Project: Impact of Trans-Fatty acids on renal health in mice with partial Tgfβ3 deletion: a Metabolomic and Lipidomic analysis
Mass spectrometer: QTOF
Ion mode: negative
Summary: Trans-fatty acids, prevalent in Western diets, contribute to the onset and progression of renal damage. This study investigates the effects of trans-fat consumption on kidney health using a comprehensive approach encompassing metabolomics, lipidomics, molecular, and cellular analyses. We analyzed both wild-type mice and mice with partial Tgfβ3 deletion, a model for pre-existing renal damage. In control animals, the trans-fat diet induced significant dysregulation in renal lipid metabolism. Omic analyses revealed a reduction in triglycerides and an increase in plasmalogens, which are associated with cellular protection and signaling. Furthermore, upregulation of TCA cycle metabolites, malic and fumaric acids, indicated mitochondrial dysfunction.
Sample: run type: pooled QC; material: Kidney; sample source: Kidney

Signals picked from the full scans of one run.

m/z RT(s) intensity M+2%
221.975 847 1.0e3 -
979.508 848 2.9e3 -
838.501 848 2.7e3 -
973.493 848 1.8e3 -
608.526 849 2.2e3 -
916.443 849 1.5e3 -
534.019 849 1.2e3 -
295.992 849 1.1e3 -
962.137 850 1.8e3 73
430.008 850 1.0e3 -
786.564 851 2.1e3 -
158.980 851 1.9e3 -
1036.554 851 1.4e3 -
900.573 851 1.4e3 -
460.001 851 1.3e3 -
328.957 851 1.1e3 -
858.562 852 3.5e3 -
1013.050 852 2.1e3 -
759.503 852 1.5e3 -
447.977 852 1.3e3 -
911.527 852 1.2e3 -
1000.508 853 1.4e3 -
999.512 853 1.1e3 -
818.067 853 1.0e3 -
910.615 853 9.9e2 -
209.928 854 1.4e3 -
122.930 854 1.2e3 -
723.511 855 3.1e3 -
919.472 855 1.2e3 -
948.153 855 1.2e3 -
922.503 855 1.0e3 -
933.447 856 2.7e3 -
672.497 856 2.2e3 -
787.570 856 1.2e3 -
798.560 856 1.0e3 -
814.501 856 1.0e3 -
1002.441 858 1.5e3 -
918.475 858 1.2e3 -
1001.438 858 9.8e2 -
93.035 859 1.0e3 -
944.561 860 1.9e3 -
862.584 861 1.6e3 -
673.500 861 1.1e3 -
207.975 861 1.0e3 -
925.496 862 2.4e3 -
886.453 862 2.0e3 -
902.525 862 1.2e3 -
909.520 862 1.1e3 -
168.989 862 1.1e3 -
915.537 863 2.5e3 -
993.485 865 1.2e3 -
915.449 865 1.2e3 -
240.061 866 2.5e3 -
977.435 866 2.2e3 -
834.625 866 1.6e3 -
923.496 866 1.4e3 -
952.470 866 1.0e3 -
876.500 867 1.8e3 -
782.569 867 1.7e3 -
899.504 867 1.0e3 -
834.517 868 3.7e3 -
1045.935 868 2.1e3 -
913.458 868 2.1e3 -
992.480 868 2.0e3 -
878.506 868 1.5e3 -
994.482 868 1.4e3 -
862.497 869 2.1e3 -
941.476 869 1.3e3 -
941.526 869 1.2e3 -
850.491 869 1.1e3 -
926.494 870 3.2e3 51
830.523 870 3.0e3 -
895.473 870 2.5e3 -
956.513 870 2.4e3 -
908.453 870 1.1e3 -
978.440 871 2.9e3 49
864.448 871 1.5e3 -
962.465 871 1.2e3 -
1023.437 871 1.1e3 -
914.452 872 1.7e3 -
954.442 872 1.1e3 -
848.555 873 3.1e3 -
912.517 873 1.8e3 -
968.485 873 1.8e3 54
795.544 873 1.6e3 -
1046.427 873 1.3e3 -
863.504 873 1.2e3 -
303.233 874 1.4e3 -
893.550 875 1.4e3 -
1037.476 875 1.1e3 -
1045.422 875 1.0e3 -
894.477 876 2.5e3 -
898.562 876 1.3e3 -
818.537 876 1.1e3 -
951.461 878 1.3e3 -
976.500 879 1.7e3 -
964.547 879 1.5e3 -
734.499 879 1.2e3 -
991.036 880 3.3e3 -
1014.040 880 1.2e3 -
202.929 880 1.1e3 -
1005.520 881 1.4e3 -
922.560 881 1.2e3 -
892.442 882 3.7e3 -
1029.521 882 1.4e3 -
341.109 882 1.1e3 -
218.869 882 1.0e3 -
897.565 883 3.0e3 -
891.436 883 2.7e3 -
882.489 883 2.2e3 -
846.436 883 2.1e3 -
883.495 883 2.0e3 -
960.436 883 1.4e3 -
150.009 883 1.0e3 -
877.472 884 1.4e3 -
865.577 884 1.2e3 -
977.526 885 1.8e3 -
988.546 885 1.6e3 -
164.895 886 1.1e3 -
816.574 887 3.2e3 -
864.571 887 2.5e3 -
728.523 887 1.1e3 -
902.587 887 1.0e3 -
797.529 888 1.4e3 -
929.534 888 1.2e3 -
1053.464 889 1.5e3 45
376.927 889 9.9e2 -
985.478 891 3.2e3 -
936.432 891 1.5e3 -
884.491 891 1.2e3 -
1016.501 892 1.6e3 -
1004.046 892 1.1e3 -
820.502 892 1.0e3 -
1054.478 892 9.8e2 -
840.580 893 3.4e3 -
858.491 893 3.2e3 -
1021.519 893 2.2e3 -
796.529 893 1.6e3 -
852.478 893 1.1e3 -
987.488 894 1.7e3 -
1015.520 894 1.5e3 -
853.466 894 1.3e3 -
1052.466 894 1.2e3 -
867.436 895 3.1e3 -
1050.499 895 1.8e3 -
984.497 896 2.7e3 -
299.027 896 1.9e3 -
1030.473 896 1.7e3 -
986.491 897 1.8e3 -
777.561 898 3.2e3 -
966.537 900 1.8e3 44
808.582 900 1.4e3 -
1022.521 900 1.4e3 -
1052.485 900 1.3e3 -
94.981 900 1.0e3 -
1017.498 900 9.9e2 -
972.554 901 3.6e3 24
745.555 901 2.3e3 -
874.568 901 2.2e3 -
856.560 901 2.0e3 -
1013.529 902 3.4e3 -
166.994 902 1.2e3 -
777.606 902 1.1e3 -
1009.540 903 1.2e3 -
940.549 904 3.1e3 -
802.611 904 3.0e3 -
700.524 904 2.4e3 -
1018.496 904 1.4e3 -
762.516 904 1.2e3 -
981.522 905 3.2e3 -
950.506 905 2.6e3 72
794.550 905 2.0e3 -
999.532 905 1.1e3 -
1051.501 905 1.0e3 -
923.630 906 3.6e3 -
983.519 906 2.3e3 -
1002.513 906 1.0e3 -
751.458 907 1.5e3 -
725.459 907 1.3e3 -
790.581 908 2.8e3 -
941.550 908 1.8e3 -
1040.538 908 1.3e3 -
151.923 908 1.0e3 -
934.525 909 1.5e3 -
816.611 909 1.3e3 -
980.128 909 1.2e3 -
168.989 910 1.2e3 -
770.382 911 1.6e3 46
780.410 911 1.5e3 -
752.543 911 1.3e3 -
122.931 911 1.0e3 -
917.452 912 3.7e3 -
987.464 912 1.3e3 -
1004.687 912 1.2e3 -
829.095 913 1.7e3 -
903.482 913 1.5e3 -
986.511 913 1.1e3 -
908.504 914 3.6e3 -
611.545 914 1.6e3 -
181.927 914 1.1e3 -
